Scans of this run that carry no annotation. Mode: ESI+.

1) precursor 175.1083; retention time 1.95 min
strong (>30%): 84.0456 158.0825 175.1093
medium (5-30%): 85.0450 129.1048 130.0508 159.0854

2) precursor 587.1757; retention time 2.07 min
strong (>30%): 272.0680 587.1721
medium (5-30%): 127.0425 170.9901 182.0363 191.0434 200.0443 263.0625 335.0782 344.0919

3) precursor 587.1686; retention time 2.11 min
strong (>30%): 587.1694
medium (5-30%): 182.0345 191.0394 263.0621 272.0705
weak (<5%): 200.0504 254.0558 261.0355 279.0333 344.0813

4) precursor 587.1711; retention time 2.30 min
strong (>30%): 587.1746
medium (5-30%): 152.0269 161.0292 173.0298 182.0323 191.0451 254.0567 263.0639 272.0746 344.0963

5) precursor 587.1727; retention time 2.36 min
strong (>30%): 587.1738
medium (5-30%): 152.0213 182.0312 191.0353 200.0500 263.0663 272.0695
weak (<5%): 245.0543 344.0854

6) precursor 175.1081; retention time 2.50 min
strong (>30%): 158.0825 175.1085
medium (5-30%): 84.0435 129.1037 130.0469
weak (<5%): 85.0478 158.0047 159.0843

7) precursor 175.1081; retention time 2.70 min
strong (>30%): 84.0461 158.0824 175.1095
medium (5-30%): 85.0471 111.0890 129.1009 130.0518 159.0832

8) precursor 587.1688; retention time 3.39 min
strong (>30%): 587.1710
medium (5-30%): 182.0350 191.0381 254.0578 263.0627 272.0668 344.0872
weak (<5%): 173.0317 200.0472 201.0065

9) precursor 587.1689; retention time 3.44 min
strong (>30%): 587.1717
medium (5-30%): 182.0300 191.0378 247.0387 254.0569 263.0629 272.0646 344.0863
weak (<5%): 200.0441 285.0244

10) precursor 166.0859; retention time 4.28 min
strong (>30%): 103.0553 120.0823 166.0854
medium (5-30%): 77.0400 79.0563 91.0557 95.0472 104.0601 105.0459 121.0855

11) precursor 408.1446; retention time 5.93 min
strong (>30%): 217.0709 320.1112
medium (5-30%): 144.0356 166.0448 175.0519 232.0748 235.0802 241.0824 321.1120 408.1479

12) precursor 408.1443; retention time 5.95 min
strong (>30%): 217.0702 320.1109
medium (5-30%): 144.0372 153.0427 166.0484 175.0497 232.0777 235.0827 241.0779 408.1437

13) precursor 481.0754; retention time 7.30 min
strong (>30%): 481.0779
medium (5-30%): 139.0373 478.5775 479.0719

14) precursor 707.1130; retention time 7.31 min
strong (>30%): 139.0406 289.0697 707.1110
medium (5-30%): 140.0398 153.0147 163.0368 205.0567 459.0912 478.0702 487.5760

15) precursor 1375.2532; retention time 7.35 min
strong (>30%): 139.0397 459.0931
medium (5-30%): 140.0422 151.0384 153.0188 289.0718 307.0856 460.0973 917.1815 918.1848

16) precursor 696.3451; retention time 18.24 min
strong (>30%): 637.3082 638.3122
medium (5-30%): 147.1164 337.0254 393.0850 525.1871 581.2458 582.2465 639.3091 696.3414

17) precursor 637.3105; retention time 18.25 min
strong (>30%): 637.3074
medium (5-30%): 147.1188 239.0515 337.0275 393.0875 525.1808 581.2486 635.4325
weak (<5%): 469.1115 526.1731

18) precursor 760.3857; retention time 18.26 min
strong (>30%): 124.0877
medium (5-30%): 123.0904 125.0760 126.0668 760.3874
weak (<5%): 637.3043 758.0013

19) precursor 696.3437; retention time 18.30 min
strong (>30%): 637.3094 638.3160
medium (5-30%): 83.0508 147.1129 337.0263 393.0848 525.1832 581.2418 582.2544 696.3474

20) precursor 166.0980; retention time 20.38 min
strong (>30%): 124.0880 166.0993
medium (5-30%): 83.0604 125.0894

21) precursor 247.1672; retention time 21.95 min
strong (>30%): 124.0873 247.1682
medium (5-30%): 107.0579 125.0889 148.0879 206.1425
weak (<5%): 165.1123

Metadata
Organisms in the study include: Camellia sinensis, Eurotium cristatum, Rhizomucor pusillus, Aspergillus niger
Project: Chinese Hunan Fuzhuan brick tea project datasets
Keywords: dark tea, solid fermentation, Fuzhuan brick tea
